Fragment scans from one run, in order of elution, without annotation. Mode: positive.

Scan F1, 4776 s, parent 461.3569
mz[459.251]=11
mz[452.756]=23
mz[444.396]=39
mz[443.395]=100
mz[419.352]=15
mz[418.156]=11
mz[417.417]=8
mz[404.350]=12
mz[403.294]=66
mz[401.193]=66
mz[389.258]=5
mz[383.673]=9
mz[381.273]=7
mz[379.367]=6
mz[343.072]=7
mz[341.152]=7
mz[321.213]=22
mz[307.285]=29
mz[305.164]=12
mz[303.191]=19
mz[290.820]=7
mz[289.156]=26
mz[275.785]=6
mz[259.053]=8
mz[235.291]=5
mz[179.000]=6
mz[155.185]=20
mz[141.145]=12

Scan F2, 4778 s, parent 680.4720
mz[673.370]=8
mz[671.317]=15
mz[663.519]=100
mz[662.465]=84
mz[648.375]=9
mz[644.592]=7
mz[636.584]=13
mz[635.293]=7
mz[624.481]=41
mz[623.668]=17
mz[622.737]=10
mz[622.020]=22
mz[620.275]=16
mz[619.384]=9
mz[617.125]=15
mz[612.927]=11
mz[608.482]=9
mz[595.369]=19
mz[584.514]=9
mz[573.961]=9
mz[551.916]=10
mz[465.428]=7
mz[451.348]=6
mz[424.407]=6
mz[383.831]=6
mz[371.408]=9
mz[311.294]=13
mz[209.138]=7

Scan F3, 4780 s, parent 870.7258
mz[854.033]=22
mz[852.856]=45
mz[836.025]=6
mz[827.686]=6
mz[821.378]=4
mz[812.384]=7
mz[811.736]=26
mz[810.675]=7
mz[785.794]=4
mz[747.788]=5
mz[687.986]=7
mz[681.780]=6
mz[643.692]=5
mz[617.092]=6
mz[613.719]=5
mz[602.621]=6
mz[597.850]=5
mz[592.762]=5
mz[578.701]=5
mz[571.313]=5
mz[564.711]=6
mz[551.388]=5
mz[501.567]=6
mz[492.422]=7
mz[490.347]=24
mz[488.560]=7
mz[427.763]=5
mz[184.021]=100

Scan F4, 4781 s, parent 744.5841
mz[727.818]=4
mz[726.981]=13
mz[725.866]=7
mz[716.483]=1
mz[709.741]=2
mz[701.492]=1
mz[698.505]=1
mz[686.617]=2
mz[685.732]=6
mz[684.392]=15
mz[682.674]=2
mz[681.439]=3
mz[659.698]=2
mz[656.536]=1
mz[650.161]=1
mz[641.463]=2
mz[621.592]=1
mz[618.453]=1
mz[603.582]=100
mz[602.719]=3
mz[556.234]=1
mz[504.386]=5
mz[489.163]=2
mz[482.470]=1
mz[474.208]=2
mz[378.185]=2
mz[352.220]=1
mz[184.005]=62

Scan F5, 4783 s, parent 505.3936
mz[496.810]=38
mz[488.336]=39
mz[487.394]=100
mz[478.326]=4
mz[473.328]=5
mz[471.122]=4
mz[469.459]=8
mz[462.857]=8
mz[461.827]=8
mz[460.436]=10
mz[459.704]=5
mz[447.339]=23
mz[446.187]=11
mz[445.205]=35
mz[441.856]=4
mz[427.363]=5
mz[407.655]=5
mz[405.752]=4
mz[399.485]=4
mz[393.347]=6
mz[385.346]=4
mz[370.952]=4
mz[348.061]=4
mz[305.244]=6
mz[253.228]=5
mz[221.162]=4
mz[197.162]=4
mz[179.010]=4

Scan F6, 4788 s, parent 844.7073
mz[836.258]=5
mz[827.841]=8
mz[827.236]=8
mz[826.632]=30
mz[819.245]=3
mz[814.744]=10
mz[799.208]=4
mz[786.398]=5
mz[785.643]=25
mz[784.750]=9
mz[759.833]=7
mz[756.451]=6
mz[737.479]=4
mz[721.472]=11
mz[698.518]=5
mz[659.647]=14
mz[622.444]=4
mz[594.592]=4
mz[580.534]=4
mz[574.903]=5
mz[560.617]=5
mz[545.542]=7
mz[520.637]=6
mz[516.323]=5
mz[490.412]=6
mz[464.339]=12
mz[309.365]=3
mz[184.018]=100

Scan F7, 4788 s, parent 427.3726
mz[389.048]=2
mz[330.956]=3
mz[329.958]=2
mz[312.917]=8
mz[308.918]=4
mz[300.951]=5
mz[293.703]=2
mz[270.057]=2
mz[269.212]=2
mz[234.109]=5
mz[207.964]=3
mz[205.952]=3
mz[203.124]=4
mz[185.114]=7
mz[147.063]=5
mz[139.110]=4
mz[137.056]=2
mz[135.079]=2
mz[134.061]=2
mz[129.053]=52
mz[123.115]=3
mz[121.099]=4
mz[113.071]=2
mz[111.043]=100
mz[109.099]=3
mz[106.114]=2
mz[101.058]=52
mz[95.083]=3

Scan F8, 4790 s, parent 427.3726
mz[419.093]=1
mz[410.299]=7
mz[409.335]=15
mz[391.305]=2
mz[385.310]=1
mz[384.338]=1
mz[381.420]=1
mz[369.230]=4
mz[368.187]=2
mz[367.064]=12
mz[353.279]=2
mz[339.194]=1
mz[315.326]=9
mz[297.250]=2
mz[295.173]=1
mz[287.221]=26
mz[270.075]=1
mz[269.170]=100
mz[185.124]=3
mz[141.093]=2
mz[128.987]=15
mz[111.117]=3

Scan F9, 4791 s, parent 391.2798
mz[374.239]=2
mz[373.118]=8
mz[333.151]=2
mz[331.166]=2
mz[279.098]=100
mz[261.067]=20
mz[260.251]=3
mz[251.016]=2
mz[166.941]=16
mz[148.971]=79
mz[113.064]=24
mz[71.041]=7

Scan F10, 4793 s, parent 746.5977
mz[729.563]=7
mz[728.660]=4
mz[727.740]=3
mz[713.816]=1
mz[710.562]=1
mz[703.551]=4
mz[700.546]=1
mz[686.837]=2
mz[685.952]=2
mz[605.622]=24
mz[547.422]=6
mz[508.456]=1
mz[184.974]=2
mz[183.998]=100

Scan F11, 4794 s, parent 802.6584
mz[786.146]=2
mz[785.478]=5
mz[784.493]=6
mz[780.905]=1
mz[776.150]=1
mz[773.554]=2
mz[772.305]=2
mz[766.464]=1
mz[764.318]=2
mz[759.460]=5
mz[758.529]=1
mz[744.240]=2
mz[743.355]=2
mz[741.798]=1
mz[729.393]=2
mz[714.141]=1
mz[630.922]=2
mz[619.673]=2
mz[578.589]=2
mz[577.085]=2
mz[574.682]=1
mz[560.433]=3
mz[552.567]=1
mz[546.559]=2
mz[538.686]=3
mz[500.552]=1
mz[277.204]=1
mz[184.010]=100

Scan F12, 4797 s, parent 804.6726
mz[789.202]=1
mz[788.325]=3
mz[787.566]=9
mz[786.656]=12
mz[775.230]=1
mz[772.976]=1
mz[760.748]=2
mz[745.586]=3
mz[744.506]=2
mz[706.799]=3
mz[705.124]=1
mz[680.721]=4
mz[663.622]=5
mz[592.263]=2
mz[591.489]=5
mz[590.726]=2
mz[586.824]=2
mz[566.608]=2
mz[552.223]=1
mz[549.351]=1
mz[533.681]=2
mz[510.427]=2
mz[426.425]=1
mz[323.292]=2
mz[305.240]=2
mz[291.288]=2
mz[184.869]=2
mz[184.025]=100

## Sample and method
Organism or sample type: Homo sapiens
Mass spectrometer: LTQ Orbitrap Velos
Time: 48 h
Method: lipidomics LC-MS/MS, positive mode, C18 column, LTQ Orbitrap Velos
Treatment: mock infection
Strain: Calu-3
Material: cultured lung cells, lipid extract
Extract: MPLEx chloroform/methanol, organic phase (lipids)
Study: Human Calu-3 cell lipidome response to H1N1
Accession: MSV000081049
